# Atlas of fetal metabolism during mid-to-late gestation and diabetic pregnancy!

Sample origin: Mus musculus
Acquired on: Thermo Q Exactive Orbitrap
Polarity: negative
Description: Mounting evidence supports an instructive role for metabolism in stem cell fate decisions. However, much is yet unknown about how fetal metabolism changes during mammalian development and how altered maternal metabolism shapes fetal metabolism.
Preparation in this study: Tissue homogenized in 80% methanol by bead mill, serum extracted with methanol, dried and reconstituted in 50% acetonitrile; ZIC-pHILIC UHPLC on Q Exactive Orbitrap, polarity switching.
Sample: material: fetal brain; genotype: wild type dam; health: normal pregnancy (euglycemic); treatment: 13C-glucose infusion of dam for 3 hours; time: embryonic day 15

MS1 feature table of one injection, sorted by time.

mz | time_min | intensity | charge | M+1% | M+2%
373.9707 | 10.73 | 6.5e4 | - | - | -
114.0170 | 10.73 | 5.6e4 | - | - | -
247.0082 | 10.73 | 5.0e4 | - | - | -
463.9971 | 10.73 | 4.1e4 | - | - | -
371.9724 | 10.73 | 4.1e4 | - | - | -
233.0051 | 10.73 | 4.0e4 | - | - | -
232.0015 | 10.73 | 3.8e4 | - | - | -
213.9915 | 10.73 | 3.8e4 | - | - | -
86.0311 | 10.73 | 3.6e4 | - | - | -
607.0763 | 10.73 | 3.2e4 | 1 | 62 | -
310.9767 | 10.73 | 2.9e4 | - | - | -
217.0138 | 10.73 | 2.6e4 | - | - | -
610.0863 | 10.73 | 2.5e4 | - | - | -
253.4657 | 10.73 | 2.4e4 | - | - | -
310.9661 | 10.73 | 1.9e4 | - | - | -
450.9458 | 10.73 | 1.8e4 | - | - | -
246.0002 | 10.73 | 1.8e4 | - | - | -
308.9767 | 10.73 | 1.6e4 | - | - | -
214.9848 | 10.73 | 1.6e4 | - | - | -
609.0829 | 10.73 | 1.5e4 | - | - | -
232.9959 | 10.73 | 1.3e4 | - | - | -
366.0244 | 10.79 | 1.7e5 | 1 | 24 | 17
191.0091 | 10.79 | 1.2e5 | 1 | 15 | -
191.0109 | 10.79 | 1.2e5 | - | - | -
190.9871 | 10.79 | 1.1e5 | - | - | -
212.9876 | 10.79 | 1.1e5 | - | - | -
87.0069 | 10.79 | 1.1e5 | - | - | -
604.0665 | 10.79 | 9.7e4 | 1 | 52 | 38
230.9982 | 10.79 | 9.4e4 | - | - | -
175.0230 | 10.79 | 9.2e4 | - | - | -
213.0001 | 10.79 | 8.6e4 | - | - | -
190.9475 | 10.79 | 7.5e4 | - | - | -
192.0124 | 10.79 | 5.1e4 | - | - | -
193.0154 | 10.79 | 5.0e4 | - | - | -
192.9932 | 10.79 | 4.7e4 | - | - | -
191.9902 | 10.79 | 4.5e4 | - | - | -
192.0141 | 10.79 | 4.4e4 | - | - | -
214.9944 | 10.79 | 4.0e4 | - | - | -
214.0033 | 10.79 | 3.8e4 | - | - | -
215.0071 | 10.79 | 3.6e4 | - | - | -
182.5079 | 10.79 | 3.6e4 | - | - | -
234.9822 | 10.79 | 3.3e4 | - | - | -
192.9529 | 10.79 | 3.3e4 | - | - | -
191.9502 | 10.79 | 2.9e4 | - | - | -
194.0572 | 10.79 | 2.7e4 | - | - | -
372.0445 | 10.79 | 2.7e4 | - | - | -
369.0343 | 10.79 | 2.6e4 | - | - | -
526.9247 | 10.79 | 2.3e4 | - | - | -
300.9486 | 10.79 | 2.2e4 | - | - | -
246.9757 | 10.79 | 2.0e4 | - | - | -
296.0025 | 10.79 | 2.0e4 | - | - | -
216.0101 | 10.79 | 2.0e4 | - | - | -
126.9869 | 10.79 | 1.6e4 | - | - | -
332.9586 | 10.79 | 1.4e4 | - | - | -
236.9887 | 10.79 | 1.2e4 | - | - | -
235.9856 | 10.79 | 1.2e4 | - | - | -
78.9574 | 10.84 | 1.2e5 | - | - | -
262.0555 | 10.84 | 1.0e5 | 1 | 15 | -
182.9548 | 10.84 | 7.9e4 | - | - | -
191.0906 | 10.84 | 4.2e4 | - | - | -
193.0173 | 10.84 | 4.0e4 | - | - | -
202.0088 | 10.84 | 2.0e4 | - | - | -
193.0976 | 10.84 | 1.9e4 | - | - | -
169.9924 | 10.84 | 1.4e4 | - | - | -
341.9969 | 10.90 | 9.8e4 | 1 | 34 | 22
168.9893 | 10.90 | 6.0e4 | 2 | 25 | -
205.0334 | 10.90 | 5.7e4 | - | - | -
190.9830 | 10.90 | 3.2e4 | - | - | -
193.0949 | 10.90 | 3.0e4 | - | - | -
404.1287 | 10.90 | 2.6e4 | - | - | -
244.0449 | 10.90 | 2.4e4 | - | - | -
170.4940 | 10.90 | 1.5e4 | - | - | -
193.9995 | 10.90 | 1.5e4 | - | - | -
458.9453 | 10.90 | 1.2e4 | - | - | -
345.0070 | 10.96 | 1.1e5 | - | - | -
190.9906 | 10.96 | 9.8e4 | - | - | -
191.0278 | 10.96 | 8.2e4 | - | - | -
360.9689 | 10.96 | 5.9e4 | 1 | 27 | 25
191.9940 | 10.96 | 3.8e4 | - | - | -
525.9231 | 10.96 | 2.5e4 | - | - | -
191.0339 | 10.96 | 2.5e4 | - | - | -
190.9992 | 10.96 | 2.4e4 | - | - | -
176.9343 | 10.96 | 2.3e4 | - | - | -
252.9803 | 10.96 | 2.1e4 | - | - | -
505.9438 | 10.96 | 1.9e4 | - | - | -
493.4508 | 10.96 | 1.4e4 | - | - | -
251.4683 | 11.01 | 2.1e5 | 2 | 20 | -
503.9421 | 11.01 | 1.2e5 | - | - | -
264.9740 | 11.01 | 5.8e4 | 2 | 29 | -
260.4737 | 11.01 | 4.3e4 | 2 | 17 | -
249.1434 | 11.01 | 4.0e4 | - | - | -
525.0162 | 11.01 | 3.7e4 | - | - | -
503.9578 | 11.01 | 3.4e4 | - | - | -
252.4673 | 11.01 | 2.4e4 | - | - | -
187.1435 | 11.01 | 1.6e4 | - | - | -
171.9989 | 11.01 | 1.5e4 | - | - | -
521.9537 | 11.01 | 1.4e4 | - | - | -
189.1232 | 11.07 | 4.4e4 | - | - | -
326.0587 | 11.07 | 4.3e4 | - | - | -
286.0665 | 11.07 | 4.2e4 | - | - | -
402.0536 | 11.07 | 3.9e4 | - | - | -
128.0700 | 11.07 | 2.5e4 | - | - | -
191.0538 | 11.07 | 2.0e4 | - | - | -
300.4565 | 11.07 | 2.0e4 | - | - | -
130.0311 | 11.07 | 1.6e4 | - | - | -
260.8909 | 11.07 | 1.4e4 | - | - | -
263.0401 | 11.07 | 1.3e4 | - | - | -
304.0594 | 11.12 | 1.7e5 | - | - | -
462.0644 | 11.12 | 1.2e5 | - | - | -
174.9452 | 11.12 | 8.7e4 | - | - | -
463.0679 | 11.12 | 6.2e4 | - | - | -
191.0492 | 11.12 | 5.0e4 | - | - | -
248.0220 | 11.12 | 4.6e4 | 1 | 26 | -
191.0440 | 11.12 | 4.1e4 | - | - | -
230.5283 | 11.18 | 7.6e4 | 2 | 47 | -
464.0707 | 11.18 | 4.7e4 | 1 | 46 | -
231.5319 | 11.18 | 2.7e4 | - | - | -
484.0460 | 11.18 | 2.2e4 | - | - | -
422.0854 | 11.24 | 1.4e5 | 1 | 29 | 11
131.0808 | 11.24 | 9.5e4 | - | - | -
116.9812 | 11.24 | 3.8e4 | - | - | -
216.9268 | 11.24 | 3.7e4 | - | - | -
161.0072 | 11.24 | 2.1e4 | - | - | -
432.9683 | 11.24 | 1.7e4 | - | - | -
94.9694 | 11.24 | 1.6e4 | - | - | -
251.0398 | 11.24 | 1.6e4 | - | - | -
204.0316 | 11.24 | 1.6e4 | - | - | -
444.0670 | 11.24 | 1.6e4 | - | - | -
118.9498 | 11.30 | 6.9e4 | - | - | -
247.9621 | 11.30 | 5.9e4 | - | - | -
386.0315 | 11.30 | 4.0e4 | - | - | -
149.9848 | 11.30 | 2.3e4 | - | - | -
336.0555 | 11.30 | 1.9e4 | - | - | -
432.1235 | 11.30 | 1.9e4 | - | - | -
305.0463 | 11.30 | 1.4e4 | - | - | -
161.9920 | 11.30 | 1.3e4 | - | - | -
201.0752 | 11.30 | 1.2e4 | - | - | -
242.1018 | 11.30 | 1.1e4 | - | - | -
136.9604 | 11.36 | 4.2e4 | - | - | -
159.8922 | 11.36 | 3.5e4 | - | - | -
160.8908 | 11.36 | 3.4e4 | - | - | -
152.9253 | 11.36 | 3.0e4 | - | - | -
180.9506 | 11.36 | 2.2e4 | - | - | -
238.9090 | 11.36 | 1.8e4 | - | - | -
296.0068 | 11.36 | 1.3e4 | - | - | -
214.9380 | 11.36 | 1.3e4 | - | - | -
320.9762 | 11.36 | 1.2e4 | - | - | -
238.8686 | 11.41 | 1.7e5 | - | - | -
237.8697 | 11.41 | 1.7e5 | - | - | -
234.8707 | 11.41 | 1.5e5 | - | - | -
242.8714 | 11.41 | 9.8e4 | - | - | -
239.8700 | 11.41 | 9.6e4 | - | - | -
236.8689 | 11.41 | 8.9e4 | - | - | -
158.9423 | 11.41 | 7.6e4 | - | - | -
162.8916 | 11.41 | 5.2e4 | - | - | -
318.8465 | 11.41 | 3.8e4 | - | - | -
156.8931 | 11.41 | 3.1e4 | - | - | -
315.8467 | 11.41 | 3.0e4 | - | - | -
316.8458 | 11.41 | 2.8e4 | - | - | -
192.9178 | 11.41 | 2.7e4 | - | - | -
196.9272 | 11.41 | 2.7e4 | - | - | -
161.8923 | 11.41 | 2.4e4 | - | - | -
164.8937 | 11.41 | 2.3e4 | - | - | -
158.8914 | 11.41 | 2.1e4 | - | - | -
349.0393 | 11.41 | 1.6e4 | - | - | -
320.8489 | 11.41 | 1.6e4 | - | - | -
317.8465 | 11.41 | 1.4e4 | - | - | -
314.8460 | 11.41 | 1.3e4 | - | - | -
241.8685 | 11.41 | 1.2e4 | - | - | -
147.0281 | 11.48 | 1.6e5 | 1 | 6 | -
170.9952 | 11.48 | 1.2e5 | - | - | -
182.9552 | 11.48 | 7.9e4 | - | - | -
302.0502 | 11.48 | 5.5e4 | - | - | -
308.0559 | 11.48 | 4.9e4 | - | - | -
182.9296 | 11.48 | 3.7e4 | - | - | -
411.0876 | 11.48 | 2.3e4 | - | - | -
312.8475 | 11.48 | 2.2e4 | - | - | -
218.0291 | 11.53 | 9.9e4 | - | - | -
220.0357 | 11.53 | 4.1e4 | - | - | -
219.0323 | 11.53 | 3.5e4 | - | - | -
252.9229 | 11.53 | 3.4e4 | - | - | -
404.1289 | 11.53 | 2.7e4 | - | - | -
622.9888 | 11.53 | 2.3e4 | - | - | -
139.0053 | 11.53 | 1.9e4 | - | - | -
174.9162 | 11.53 | 1.6e4 | - | - | -
382.9509 | 11.53 | 1.5e4 | - | - | -
582.0339 | 11.59 | 6.4e4 | 1 | 46 | 29
601.0067 | 11.59 | 5.5e4 | 1 | 29 | -
585.0439 | 11.59 | 5.5e4 | - | - | -
497.0626 | 11.59 | 3.2e4 | - | - | -
289.0085 | 11.59 | 2.8e4 | - | - | -
148.0508 | 11.59 | 1.2e4 | - | - | -
271.4715 | 11.65 | 8.2e4 | 2 | 26 | -
187.1188 | 11.65 | 1.9e4 | - | - | -
376.0977 | 11.65 | 1.3e4 | - | - | -
543.9480 | 11.71 | 1.7e5 | 1 | 27 | 16
159.1121 | 11.71 | 1.0e5 | - | - | -
279.0713 | 11.71 | 2.7e4 | - | - | -
116.9117 | 11.71 | 1.7e4 | - | - | -
243.0948 | 11.71 | 1.5e4 | - | - | -
301.0531 | 11.71 | 1.4e4 | - | - | -
559.9273 | 11.71 | 1.3e4 | - | - | -
265.0770 | 11.71 | 1.3e4 | - | - | -
565.9289 | 11.77 | 2.6e4 | 1 | 27 | -
196.8934 | 11.77 | 2.6e4 | - | - | -
199.1046 | 11.77 | 2.1e4 | - | - | -
194.9116 | 11.77 | 1.4e4 | - | - | -
235.9521 | 11.83 | 4.6e4 | - | - | -
286.0117 | 11.83 | 2.8e4 | - | - | -
116.9221 | 11.83 | 1.7e4 | - | - | -
261.1482 | 11.83 | 1.5e4 | - | - | -
116.9303 | 11.83 | 1.3e4 | - | - | -
178.9015 | 11.88 | 3.1e4 | - | - | -
136.9479 | 11.88 | 2.9e4 | - | - | -
176.8938 | 11.88 | 1.7e4 | - | - | -
116.8933 | 11.88 | 1.5e4 | - | - | -
240.8884 | 11.88 | 1.4e4 | - | - | -
114.9324 | 11.94 | 1.3e5 | - | - | -
118.9251 | 11.94 | 7.2e4 | - | - | -
143.9138 | 11.94 | 7.0e4 | - | - | -
273.8818 | 11.94 | 7.0e4 | - | - | -
290.8924 | 11.94 | 5.4e4 | - | - | -
138.9087 | 11.94 | 2.4e4 | - | - | -
99.9240 | 11.94 | 2.3e4 | - | - | -
270.8870 | 11.94 | 2.0e4 | - | - | -
156.9194 | 11.94 | 1.9e4 | - | - | -
258.8903 | 11.94 | 1.6e4 | - | - | -
158.9743 | 11.94 | 1.5e4 | - | - | -
262.9061 | 11.94 | 1.2e4 | - | - | -
323.1442 | 12.00 | 1.1e5 | 1 | 13 | -
156.9414 | 12.00 | 9.3e4 | - | - | -
204.9116 | 12.00 | 5.1e4 | - | - | -
350.8587 | 12.00 | 4.3e4 | 1 | 27 | -
134.9713 | 12.00 | 2.4e4 | - | - | -
216.8522 | 12.00 | 2.0e4 | - | - | -
272.0174 | 12.00 | 1.8e4 | - | - | -
194.8949 | 12.00 | 1.8e4 | - | - | -
236.9200 | 12.00 | 1.7e4 | - | - | -
162.9588 | 12.00 | 1.6e4 | - | - | -
194.8968 | 12.00 | 1.5e4 | - | - | -
148.9602 | 12.00 | 1.4e4 | - | - | -
208.9332 | 12.00 | 1.2e4 | - | - | -
196.9017 | 12.05 | 9.9e4 | - | - | -
184.9662 | 12.05 | 8.9e4 | - | - | -
250.0353 | 12.05 | 6.1e4 | - | - | -
222.9136 | 12.05 | 5.2e4 | - | - | -
224.9142 | 12.05 | 4.9e4 | - | - | -
328.9233 | 12.05 | 4.3e4 | - | - | -
176.9405 | 12.05 | 3.5e4 | - | - | -
254.9178 | 12.05 | 3.4e4 | - | - | -
138.9397 | 12.05 | 3.3e4 | - | - | -
246.9284 | 12.05 | 3.2e4 | - | - | -
116.9127 | 12.05 | 3.1e4 | - | - | -
290.0278 | 12.05 | 2.7e4 | - | - | -
276.9306 | 12.05 | 2.6e4 | - | - | -
312.0097 | 12.05 | 2.4e4 | - | - | -
316.8882 | 12.05 | 2.2e4 | - | - | -
194.8735 | 12.05 | 2.1e4 | - | - | -
345.1260 | 12.05 | 2.0e4 | - | - | -
194.9384 | 12.05 | 2.0e4 | - | - | -
294.9025 | 12.05 | 1.9e4 | - | - | -
264.9070 | 12.05 | 1.9e4 | - | - | -
194.9505 | 12.05 | 1.8e4 | - | - | -
167.9425 | 12.05 | 1.3e4 | - | - | -
307.9936 | 12.05 | 1.3e4 | - | - | -
122.9658 | 12.11 | 1.6e5 | - | - | -
192.9098 | 12.11 | 1.2e5 | - | - | -
188.9377 | 12.11 | 1.2e5 | - | - | -
140.9638 | 12.11 | 7.4e4 | 1 | 14 | 15
228.9304 | 12.11 | 6.0e4 | - | - | -
166.9557 | 12.11 | 5.0e4 | - | - | -
180.9564 | 12.11 | 4.9e4 | - | - | -
298.9120 | 12.11 | 3.1e4 | - | - | -
220.9348 | 12.11 | 2.9e4 | - | - | -
274.8792 | 12.11 | 2.8e4 | - | - | -
314.8847 | 12.11 | 2.2e4 | - | - | -
244.9044 | 12.11 | 2.0e4 | - | - | -
116.9312 | 12.11 | 1.9e4 | - | - | -
194.9135 | 12.11 | 1.8e4 | - | - | -
368.8692 | 12.11 | 1.7e4 | - | - | -
268.0699 | 12.11 | 1.6e4 | - | - | -
683.1257 | 12.11 | 1.6e4 | - | - | -
215.0458 | 12.11 | 1.5e4 | - | - | -
312.9007 | 12.11 | 1.3e4 | - | - | -
171.9585 | 12.11 | 1.2e4 | - | - | -
134.8929 | 12.11 | 1.2e4 | - | - | -
280.9028 | 12.11 | 1.2e4 | - | - | -
206.0451 | 12.17 | 7.3e4 | - | - | -
140.9764 | 12.17 | 6.4e4 | - | - | -
173.9559 | 12.17 | 6.1e4 | - | - | -
206.9483 | 12.17 | 4.6e4 | - | - | -
174.9530 | 12.17 | 4.0e4 | - | - | -
200.9403 | 12.17 | 1.3e4 | - | - | -
292.8898 | 12.17 | 1.2e4 | - | - | -
154.9456 | 12.23 | 8.2e4 | - | - | -
232.9232 | 12.23 | 6.3e4 | - | - | -
250.9463 | 12.23 | 5.4e4 | - | - | -
112.0023 | 12.23 | 1.2e4 | - | - | -
94.9913 | 12.29 | 1.1e5 | - | - | -
265.0559 | 12.29 | 1.0e5 | - | - | -
313.1841 | 12.29 | 8.5e4 | - | - | -
203.0870 | 12.29 | 7.2e4 | - | - | -
219.0648 | 12.29 | 5.4e4 | - | - | -
291.0539 | 12.29 | 3.9e4 | - | - | -
285.0366 | 12.29 | 3.8e4 | - | - | -
251.0611 | 12.29 | 3.3e4 | - | - | -
269.0719 | 12.29 | 3.0e4 | - | - | -
184.9872 | 12.29 | 2.9e4 | - | - | -
243.0798 | 12.29 | 2.4e4 | - | - | -
343.0616 | 12.29 | 2.0e4 | - | - | -
336.8966 | 12.29 | 1.8e4 | - | - | -
116.9144 | 12.29 | 1.5e4 | - | - | -
269.0596 | 12.29 | 1.4e4 | - | - | -
185.0890 | 12.34 | 1.2e5 | - | - | -
462.0019 | 12.34 | 6.2e4 | - | - | -
229.0789 | 12.34 | 5.3e4 | - | - | -
209.0076 | 12.34 | 3.1e4 | - | - | -
223.0865 | 12.34 | 3.1e4 | - | - | -
510.1149 | 12.34 | 2.9e4 | - | - | -
188.0913 | 12.34 | 1.5e4 | - | - | -
200.0015 | 12.34 | 1.3e4 | - | - | -
226.1070 | 12.34 | 1.2e4 | - | - | -
212.0874 | 12.34 | 1.2e4 | - | - | -
111.0069 | 12.40 | 1.8e5 | - | - | -
110.0225 | 12.40 | 1.8e5 | 1 | 16 | -
440.0189 | 12.40 | 1.3e5 | 1 | 14 | -
504.1122 | 12.40 | 4.3e4 | - | - | -
344.0477 | 12.40 | 4.2e4 | - | - | -
526.0931 | 12.40 | 3.1e4 | - | - | -
510.1293 | 12.40 | 2.9e4 | - | - | -
184.9514 | 12.40 | 2.6e4 | - | - | -
114.9563 | 12.40 | 2.2e4 | - | - | -
170.0806 | 12.40 | 1.7e4 | - | - | -
172.0963 | 12.40 | 1.7e4 | - | - | -
148.0597 | 12.40 | 1.7e4 | - | - | -
100.0387 | 12.40 | 1.3e4 | - | - | -
320.2142 | 12.45 | 1.3e5 | - | - | -
531.1472 | 12.45 | 1.2e5 | 1 | 23 | -
358.0166 | 12.45 | 9.9e4 | - | - | -
319.9841 | 12.45 | 9.3e4 | - | - | -
195.0317 | 12.45 | 9.2e4 | - | - | -
320.1410 | 12.45 | 7.7e4 | - | - | -
398.0370 | 12.45 | 7.6e4 | - | - | -
701.0609 | 12.45 | 6.7e4 | 1 | 29 | -
488.1342 | 12.45 | 4.9e4 | - | - | -
346.0568 | 12.45 | 4.5e4 | - | - | -
320.0122 | 12.45 | 4.1e4 | - | - | -
86.0227 | 12.45 | 2.6e4 | - | - | -
110.0191 | 12.45 | 2.4e4 | - | - | -
160.0237 | 12.45 | 2.2e4 | - | - | -
88.0023 | 12.45 | 2.0e4 | - | - | -
161.5324 | 12.45 | 1.7e4 | - | - | -
159.5795 | 12.45 | 1.5e4 | - | - | -
113.0227 | 12.45 | 1.5e4 | - | - | -
185.1166 | 12.45 | 1.5e4 | - | - | -
80.2662 | 12.45 | 1.5e4 | - | - | -
324.0739 | 12.50 | 2.4e5 | - | - | -
172.0598 | 12.50 | 1.9e5 | - | - | -
685.0936 | 12.50 | 1.8e5 | 1 | 31 | -
137.5308 | 12.50 | 1.7e5 | - | - | -
984.1779 | 12.50 | 1.5e5 | 1 | 54 | 21
80.0153 | 12.50 | 1.4e5 | - | - | -
71.2376 | 12.50 | 1.3e5 | - | - | -
284.0396 | 12.50 | 1.1e5 | - | - | -
679.0802 | 12.50 | 1.1e5 | 1 | 23 | 23
196.0598 | 12.50 | 1.1e5 | - | - | -
380.0270 | 12.50 | 9.5e4 | - | - | -
325.0775 | 12.50 | 9.2e4 | - | - | -
150.5204 | 12.50 | 9.0e4 | - | - | -
173.0073 | 12.50 | 8.8e4 | - | - | -
665.0872 | 12.50 | 5.9e4 | - | - | -
490.1225 | 12.50 | 5.9e4 | - | - | -
417.9909 | 12.50 | 5.3e4 | - | - | -
326.0809 | 12.50 | 5.2e4 | 1 | 24 | -
761.0875 | 12.50 | 4.9e4 | - | - | -
852.2159 | 12.50 | 4.8e4 | 1 | 31 | -
306.0631 | 12.50 | 4.7e4 | - | - | -
73.6801 | 12.50 | 4.6e4 | - | - | -
362.0290 | 12.50 | 4.1e4 | - | - | -
112.0103 | 12.50 | 3.8e4 | - | - | -
874.1962 | 12.50 | 3.6e4 | - | - | -
362.0164 | 12.50 | 3.2e4 | - | - | -
213.0626 | 12.50 | 3.1e4 | - | - | -
129.5152 | 12.50 | 2.9e4 | - | - | -
107.5203 | 12.50 | 2.9e4 | - | - | -
75.5126 | 12.50 | 2.8e4 | - | - | -
360.0408 | 12.50 | 2.2e4 | - | - | -
138.0325 | 12.50 | 2.1e4 | - | - | -
512.1041 | 12.50 | 1.9e4 | - | - | -
129.9985 | 12.50 | 1.9e4 | - | - | -
307.0661 | 12.50 | 1.9e4 | - | - | -
73.6790 | 12.50 | 1.9e4 | - | - | -
103.0132 | 12.50 | 1.8e4 | - | - | -
126.0542 | 12.50 | 1.7e4 | - | - | -
131.0696 | 12.50 | 1.7e4 | - | - | -
99.0070 | 12.50 | 1.5e4 | - | - | -
127.0747 | 12.50 | 1.5e4 | - | - | -
361.1486 | 12.50 | 1.3e4 | - | - | -
320.0352 | 12.56 | 1.2e5 | - | - | -
342.0303 | 12.56 | 1.1e5 | 1 | 23 | 22
